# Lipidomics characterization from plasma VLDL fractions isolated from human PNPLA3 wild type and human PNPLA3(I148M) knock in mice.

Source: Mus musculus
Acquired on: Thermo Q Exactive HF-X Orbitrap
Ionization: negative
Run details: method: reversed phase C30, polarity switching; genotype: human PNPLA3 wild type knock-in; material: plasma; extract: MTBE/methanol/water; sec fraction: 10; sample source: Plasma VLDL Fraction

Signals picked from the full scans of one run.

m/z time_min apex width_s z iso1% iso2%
229.1077 23.62 5.8e4 7 - - -
798.6074 23.64 1.8e5 62 - - -
430.9738 23.64 1.1e5 6 - - -
947.9372 23.64 1.1e5 6 - - -
212.9878 23.64 7.7e4 12 - - -
372.1265 23.64 7.5e4 12 - - -
920.9095 23.65 1.1e5 5 - - -
838.9484 23.65 9.5e4 8 - - -
369.3382 23.65 6.2e4 5 - - -
236.9299 23.67 1.6e5 58 - - -
737.7029 23.67 1.5e5 38 - - -
375.1643 23.67 1.1e5 10 - - -
262.1238 23.67 1.1e5 39 - - -
492.8564 23.68 1.2e5 52 - - -
439.8891 23.68 1.2e5 14 - - -
247.0940 23.68 1.1e5 30 - - -
399.1498 23.68 9.5e4 8 - - -
510.4977 23.68 8.0e4 4 - - -
484.4457 23.68 6.7e4 7 - - -
598.5484 23.69 1.7e5 21 - - -
294.9535 23.69 9.1e4 7 - - -
402.9849 23.69 6.8e4 5 - - -
553.5028 23.71 1.2e5 20 - - -
508.8941 23.71 1.1e5 50 - - -
286.1160 23.71 1.0e5 33 - - -
201.1130 23.71 8.4e4 24 - - -
556.8709 23.72 1.1e5 12 - - -
725.6919 23.72 9.4e4 21 - - -
494.9707 23.72 7.4e4 12 - - -
863.8436 23.74 2.1e5 26 - - -
224.9383 23.74 2.0e5 56 - - -
262.0750 23.75 1.3e5 46 - - -
719.7288 23.77 1.0e5 7 - - -
443.3733 23.77 8.1e4 14 - - -
290.1108 23.77 7.5e4 9 - - -
471.4047 23.78 2.4e5 96 - - -
588.8356 23.78 1.1e5 30 - - -
208.0726 23.78 9.0e4 9 - - -
454.4357 23.80 1.3e5 74 - - -
300.9762 23.80 1.2e5 27 - - -
385.1347 23.80 8.8e4 5 - - -
719.5871 23.80 6.9e4 11 - - -
294.1795 23.81 1.4e5 122 - - -
230.0414 23.81 1.2e5 38 - - -
301.5260 23.81 1.0e5 10 - - -
246.1212 23.81 8.8e4 28 - - -
472.9118 23.81 7.5e4 12 - - -
590.8328 23.81 6.3e4 13 - - -
367.9071 23.83 1.2e5 55 - - -
542.8557 23.83 1.1e5 9 - - -
365.1349 23.83 8.8e4 10 - - -
250.9808 23.84 1.5e5 13 - - -
651.6306 23.84 1.3e5 20 - - -
707.6940 23.84 1.1e5 8 - - -
229.9376 23.84 6.9e4 9 - - -
362.8762 23.84 5.7e4 4 - - -
294.9528 23.86 7.2e4 7 - - -
593.5890 23.87 1.3e5 65 - - -
386.1299 23.87 1.0e5 13 - - -
384.0838 23.87 1.0e5 49 - - -
485.1621 23.87 9.0e4 9 - - -
348.8600 23.88 2.3e5 6 - - -
317.9658 23.88 1.5e5 11 - - -
344.0909 23.88 1.3e5 50 - - -
225.8970 23.88 1.2e5 30 - - -
426.9852 23.88 1.1e5 4 - - -
697.6601 23.88 1.0e5 17 - - -
390.8707 23.88 9.8e4 5 - - -
429.3576 23.88 8.3e4 5 - - -
892.8784 23.90 1.4e5 78 - - -
250.1601 23.90 9.8e4 48 - - -
486.9526 23.90 8.9e4 5 - - -
663.6669 23.90 8.7e4 10 - - -
709.6751 23.90 8.5e4 5 - - -
276.1036 23.90 8.3e4 12 - - -
484.4462 23.90 6.5e4 5 - - -
230.0415 23.91 9.6e4 15 - - -
285.9676 23.91 8.8e4 7 - - -
579.5730 23.93 1.2e5 38 - - -
649.6520 23.93 8.0e4 5 - - -
510.8825 23.94 1.2e5 14 - - -
737.5825 23.94 9.5e4 9 - - -
497.4399 23.94 9.0e4 13 - - -
253.0892 23.94 8.1e4 16 - - -
247.7949 23.96 7.9e4 10 - - -
725.6918 23.96 7.9e4 20 - - -
248.9309 23.97 1.2e5 7 - - -
375.1643 23.97 1.0e5 15 - - -
529.4725 23.99 1.6e5 98 - - -
677.6836 23.99 1.0e5 12 - - -
315.1426 23.99 8.2e4 4 - - -
227.1151 23.99 7.1e4 8 - - -
202.9179 24.00 1.1e5 18 - - -
384.9484 24.00 9.9e4 39 - - -
331.1129 24.00 9.0e4 23 - - -
567.5370 24.02 1.3e5 108 - - -
278.1110 24.02 1.2e5 31 - - -
607.6049 24.02 1.0e5 9 - - -
246.9775 24.02 1.0e5 6 - - -
572.8873 24.02 9.9e4 9 - - -
